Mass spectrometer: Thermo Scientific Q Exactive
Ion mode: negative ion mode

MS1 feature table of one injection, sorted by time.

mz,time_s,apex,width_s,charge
149.024,256,2.3e5,16,-
92.050,256,2.1e5,6,-
99.009,256,2.0e5,16,-
106.041,256,2.0e5,7,-
330.919,256,1.6e5,9,-
196.025,256,1.6e5,13,-
253.144,256,1.5e5,7,-
145.053,256,1.4e5,7,-
281.041,256,1.4e5,6,-
158.028,256,1.3e5,9,-
240.027,256,1.2e5,6,-
156.066,256,1.1e5,7,-
200.092,256,1.1e5,6,-
160.043,256,1.1e5,6,-
241.181,256,1.0e5,6,-
168.030,256,1.0e5,15,-
119.947,256,9.4e4,10,-
100.004,256,9.0e4,7,-
113.024,256,8.7e4,9,-
78.986,256,8.6e4,12,-
167.836,256,8.4e4,12,-
227.165,256,8.3e4,6,-
180.030,256,8.3e4,12,-
312.908,256,7.6e4,16,-
276.978,256,7.1e4,6,-
166.014,256,6.7e4,16,-
332.915,256,6.5e4,7,-
185.039,256,6.2e4,7,-
114.019,256,6.1e4,37,-
156.045,256,6.0e4,6,-
325.184,256,5.8e4,12,-
241.038,256,5.7e4,6,-
99.020,256,5.5e4,42,-
173.118,256,5.5e4,12,-
177.030,256,5.4e4,16,-
139.015,256,5.4e4,15,-
327.181,256,5.4e4,13,-
221.121,256,5.2e4,13,-
211.134,256,4.7e4,17,-
159.102,256,4.6e4,20,-
311.168,256,4.5e4,13,-
278.114,256,4.4e4,13,-
120.056,256,4.2e4,37,-
155.082,257,4.0e5,6,-
93.034,257,3.9e5,7,-
128.071,257,3.9e5,6,-
235.181,257,3.8e5,7,-
165.019,257,3.3e5,9,-
271.228,257,3.2e5,6,-
345.087,257,3.0e5,7,-
162.019,257,2.9e5,9,-
255.171,257,2.9e5,4,-
233.002,257,2.9e5,6,-
92.928,257,2.4e5,6,-
255.054,257,2.3e5,9,-
183.041,257,2.0e5,4,-
200.050,257,1.8e5,4,-
189.067,257,1.7e5,12,-
185.118,257,1.5e5,7,-
94.925,257,1.5e5,6,-
227.028,257,1.4e5,6,-
213.149,257,1.4e5,6,-
155.107,257,1.4e5,7,-
141.092,257,1.3e5,9,-
203.046,257,1.3e5,6,-
199.134,257,1.3e5,6,-
161.035,257,1.3e5,13,-
84.020,257,1.2e5,4,-
88.004,257,1.0e5,17,-
176.035,257,1.0e5,7,-
192.030,257,9.7e4,7,-
96.970,257,9.2e4,7,-
248.034,257,9.0e4,7,-
201.113,257,8.7e4,6,-
225.007,257,7.4e4,6,-
187.107,257,7.1e4,200,-
170.082,257,7.0e4,10,-
178.051,257,6.8e4,9,-
122.024,257,6.3e4,10,-
311.222,257,6.3e4,6,-
166.062,257,6.1e4,17,-
128.035,257,5.4e4,97,-
313.238,257,5.4e4,9,-
167.071,257,5.1e4,19,-
187.134,257,4.8e4,7,-
112.040,257,4.6e4,81,-
183.102,257,4.4e4,19,-
178.014,257,4.2e4,15,-
194.046,257,4.2e4,7,-
134.024,257,4.0e4,33,-
191.046,257,4.0e4,6,-
113.061,257,3.9e4,13,-
87.045,259,4.1e5,127,-
267.090,259,4.1e5,7,1
156.030,259,4.0e5,4,-
279.098,259,3.9e5,6,-
184.061,259,3.4e5,4,-
85.029,259,3.4e5,9,-
98.025,259,3.3e5,112,-
154.051,259,2.1e5,10,-
195.088,259,1.6e5,4,-
215.015,259,1.5e5,9,-
313.094,259,1.5e5,6,-
185.035,259,1.5e5,9,-
134.894,259,1.4e5,7,-
140.035,259,1.3e5,9,-
124.040,259,1.3e5,7,-
170.046,259,1.2e5,6,-
196.061,259,1.2e5,4,-
150.056,259,9.7e4,9,-
373.115,259,9.7e4,4,-
261.034,259,9.4e4,7,-
125.035,259,8.2e4,9,-
127.076,259,7.5e4,9,-
157.087,259,7.5e4,109,-
187.097,259,6.8e4,9,-
94.030,259,6.7e4,124,-
113.035,259,6.3e4,23,-
136.863,259,6.2e4,10,-
285.207,259,5.4e4,9,-
126.019,259,4.9e4,13,-
236.997,259,4.7e4,13,-
231.041,259,4.4e4,7,-
99.045,259,4.3e4,20,-
138.019,260,2.6e5,193,-
165.078,260,1.8e5,7,-
263.115,260,9.5e4,7,-
71.013,260,5.6e4,121,-
297.134,260,5.2e4,6,-
122.072,260,5.2e4,4,-
197.093,260,4.7e4,85,-
148.906,261,1.2e5,9,-
870.585,263,1.2e5,7,1
868.606,263,1.2e5,9,1
188.905,263,5.0e4,69,-
194.905,264,2.1e5,65,-
336.898,264,1.1e5,52,1
840.575,264,1.0e5,7,1
842.554,264,8.8e4,9,1
232.924,264,8.7e4,46,-
279.092,264,5.1e4,12,-
306.103,264,4.6e4,12,-
272.883,264,4.0e4,15,-
100.022,266,6.1e4,117,-
97.040,266,4.4e4,130,-
251.097,269,8.9e4,7,-
281.107,269,4.5e4,9,-
846.585,269,3.8e4,9,1
187.051,270,1.9e5,21,1
94.951,270,1.3e5,24,-
173.957,270,1.2e5,60,-
166.983,270,1.1e5,66,-
174.954,270,8.1e4,62,-
168.056,270,7.6e4,28,-
816.574,270,7.3e4,7,1
818.554,270,6.8e4,7,-
172.061,270,5.3e4,7,-
96.009,272,1.7e5,124,-
112.985,272,1.5e5,186,-
276.931,272,1.3e5,59,-
300.968,272,9.4e4,63,-
295.086,272,6.4e4,10,-
194.939,272,6.2e4,57,-
200.056,272,3.9e4,10,-
181.062,273,3.5e5,7,1
258.921,273,1.8e5,63,-
222.990,273,7.2e4,59,-
155.947,273,6.0e4,62,-
130.931,275,2.3e5,16,-
132.929,275,1.0e5,15,-
95.010,276,1.3e5,35,-
99.006,276,1.3e5,65,-
78.986,276,7.2e4,9,-
257.924,276,4.5e4,63,-
119.035,276,4.4e4,93,-
146.082,278,4.8e4,9,-
298.913,278,4.5e4,59,-
137.027,278,3.9e4,68,-
72.009,279,6.7e4,125,-
100.985,279,5.1e4,62,-
156.944,279,3.9e4,59,-
278.000,282,8.6e4,50,-
217.081,282,7.9e4,44,-
173.091,282,7.1e4,44,-
148.906,284,1.1e5,9,-
313.931,284,6.2e4,43,-
221.030,284,4.6e4,65,-
235.953,285,4.2e5,63,-
111.009,285,7.8e4,122,-
124.051,289,1.7e5,12,-
86.025,289,1.2e5,146,-
196.994,294,3.4e5,63,-
121.004,294,4.1e4,190,-
157.998,295,6.5e4,15,-
212.067,295,6.3e4,86,-
236.953,295,5.0e4,65,-
219.175,297,2.4e5,160,-
109.040,298,2.8e5,40,1
205.061,298,1.2e5,9,-
159.009,301,8.2e4,62,-
155.027,301,6.0e4,146,-
105.989,303,5.9e4,140,-
193.071,303,4.0e4,13,-
136.040,304,1.5e5,16,-
95.010,306,1.1e5,41,-
158.124,306,8.3e4,41,-
176.983,306,7.8e4,60,-
209.045,307,1.4e5,44,1
247.120,307,1.1e5,24,1
105.038,307,1.1e5,102,-
149.944,309,7.3e4,49,-
103.956,309,3.8e4,47,-
215.837,310,8.9e4,50,-
110.024,313,1.3e5,16,-
242.176,313,5.8e4,41,-
305.114,313,3.8e4,22,-
146.908,314,2.9e5,72,-
147.946,314,1.6e5,49,-
148.906,314,1.3e5,38,-
94.951,314,1.1e5,37,-
157.997,314,8.4e4,21,-
156.991,314,5.2e4,81,-
335.125,316,1.2e5,24,-
147.066,316,9.2e4,37,-
134.973,316,8.4e4,60,-
232.068,316,3.8e4,37,-
115.003,317,3.8e4,53,-
95.010,319,8.6e4,19,-
283.083,320,9.7e4,32,1
224.803,322,1.2e5,74,-
146.966,322,1.1e5,52,-
221.104,322,1.1e5,74,-
106.041,322,9.4e4,7,-
226.801,322,6.3e4,24,-
115.939,322,6.1e4,112,-
224.165,322,5.4e4,28,-
147.032,322,5.0e4,56,-
345.087,323,4.3e5,53,-
125.899,323,2.2e5,76,-
119.947,323,1.5e5,18,-
74.961,323,4.6e4,22,-
121.944,323,4.3e4,24,-
286.912,325,7.6e4,13,-
210.931,326,4.0e5,19,-
250.981,326,2.5e5,16,-
252.978,326,9.1e4,16,-
209.934,326,8.7e4,19,-
171.830,326,4.0e4,22,-
206.082,329,6.9e4,38,-
157.998,329,6.9e4,16,-
137.986,329,6.0e4,30,-
293.028,329,4.1e4,15,-
80.965,329,3.8e4,119,-
225.026,331,1.6e5,16,-
312.908,331,1.4e5,22,1
327.077,331,1.4e5,52,-
158.126,331,5.4e4,34,-
346.090,331,4.7e4,53,-
329.152,332,3.4e5,16,1
173.004,332,3.1e5,10,-
167.836,332,2.8e5,27,-
223.029,332,1.7e5,18,-
171.832,332,9.2e4,24,-
205.031,332,7.4e4,15,-
102.038,332,6.6e4,129,-
227.023,332,5.7e4,16,-
234.048,332,5.1e4,19,-
150.886,332,4.8e4,21,-
337.071,332,4.5e4,19,-
240.054,332,4.4e4,18,-
271.041,332,4.0e4,15,-
203.034,334,2.4e5,15,-
169.833,334,2.4e5,24,-
275.981,334,6.2e4,15,-
212.030,334,5.2e4,15,-
210.033,334,5.0e4,15,-
160.051,334,3.8e4,33,-
276.978,335,2.9e5,13,1
135.894,335,8.2e4,18,-
207.047,335,6.6e4,40,-
323.011,335,6.0e4,12,-
128.999,337,3.3e5,22,-
173.004,337,3.3e5,61,-
136.891,337,2.2e5,19,-
130.996,337,2.2e5,22,-
97.965,337,5.5e4,24,-
246.056,337,5.0e4,18,-
132.900,337,3.8e4,16,-
329.922,338,1.1e5,19,-
144.035,338,1.0e5,51,-
152.883,338,5.3e4,21,-
125.946,338,4.3e4,6,-
108.902,340,7.4e4,40,-
146.032,340,7.2e4,37,-
110.899,340,4.9e4,49,-
160.869,340,4.4e4,97,-
116.004,341,1.9e5,69,-
118.001,341,1.3e5,61,-
174.964,341,5.6e4,54,-
214.027,341,5.1e4,52,-
171.004,343,8.6e4,79,-
123.949,344,1.2e5,9,-
222.010,349,9.5e4,82,-
169.007,349,9.5e4,81,-
123.949,350,1.7e5,6,-
172.048,352,4.1e4,94,-
158.871,356,1.6e5,94,-
301.107,356,1.1e5,31,-
160.867,359,8.3e4,87,-
224.007,361,1.2e5,92,-
235.120,361,4.4e4,27,-
303.104,361,4.3e4,28,-
170.051,362,6.4e4,97,-
162.866,365,4.1e4,95,-
335.125,367,7.2e4,31,-
236.033,367,4.3e4,22,-
371.101,367,4.2e4,31,-
123.949,368,2.7e5,20,-
226.004,370,6.1e4,66,-
106.041,383,8.5e4,6,-
123.858,384,3.9e4,22,-
173.072,389,1.2e5,19,-
89.035,389,4.3e4,65,-
786.998,389,3.8e4,13,-
170.073,390,6.2e4,32,-
125.946,391,4.2e5,38,-
168.135,391,2.7e5,16,-
571.990,391,3.9e4,14,-
167.996,393,2.8e5,7,1
149.997,393,8.8e4,12,-
218.933,393,6.8e4,13,-
203.950,393,5.7e4,10,-
641.663,393,4.3e4,29,-
343.498,393,4.0e4,47,-
345.126,394,5.7e4,19,-
360.120,394,5.5e4,30,-
121.053,396,9.5e4,30,-
309.170,396,4.2e4,42,-
108.045,397,2.1e5,35,-
227.086,397,1.4e5,14,-
220.147,397,5.4e4,34,-
221.154,399,1.6e5,30,-
169.063,399,8.9e4,36,-
120.045,399,5.2e4,43,-
943.012,399,4.3e4,14,-
203.042,400,1.1e5,23,-
151.062,400,7.6e4,53,-
136.040,400,6.1e4,45,-
167.997,402,2.6e5,17,-
236.105,402,2.1e5,40,1
149.997,402,8.3e4,11,-
123.048,402,5.9e4,154,-
203.950,402,5.2e4,26,-
168.135,404,2.0e5,17,-
550.661,404,4.1e4,25,-
242.078,406,4.4e4,52,-
153.059,406,4.3e4,43,-
874.671,407,4.1e4,24,-
605.661,407,3.8e4,13,-
135.048,409,6.1e4,45,-
99.009,409,4.9e4,29,-
171.832,409,4.0e4,11,-
147.012,409,4.0e4,20,-
92.034,410,3.7e5,47,-
74.023,410,2.8e5,46,-
173.004,412,2.1e5,22,-
89.043,412,1.5e5,43,-
328.168,412,6.6e4,46,-
182.057,413,8.8e4,47,-
207.047,413,4.2e4,72,-
221.139,413,3.8e4,40,-
221.041,414,1.3e5,43,-
211.036,414,9.0e4,33,-
242.042,414,4.6e4,34,-
218.933,416,1.2e5,24,-
219.139,416,1.1e5,16,-
158.126,416,4.1e4,17,-
375.114,416,3.8e4,30,-
187.039,417,1.9e5,68,-
678.995,417,3.8e4,37,-
213.051,419,1.3e5,39,-
106.041,419,1.1e5,14,-
121.032,420,2.2e5,47,-
219.141,420,1.2e5,33,-
220.031,422,2.6e5,49,-
179.035,422,9.5e4,13,-
165.055,422,8.8e4,9,-
117.038,422,6.8e4,37,-
189.036,423,6.8e4,60,-
179.094,423,5.6e4,13,-
393.067,423,5.1e4,16,-
223.038,423,5.0e4,40,-
391.070,425,1.6e5,16,-
135.020,425,7.7e4,6,-
215.070,425,6.8e4,14,-
296.617,425,4.8e4,6,-
309.088,425,4.2e4,7,-
220.929,425,4.0e4,40,-
217.030,425,3.8e4,40,-
149.024,426,2.4e5,47,-
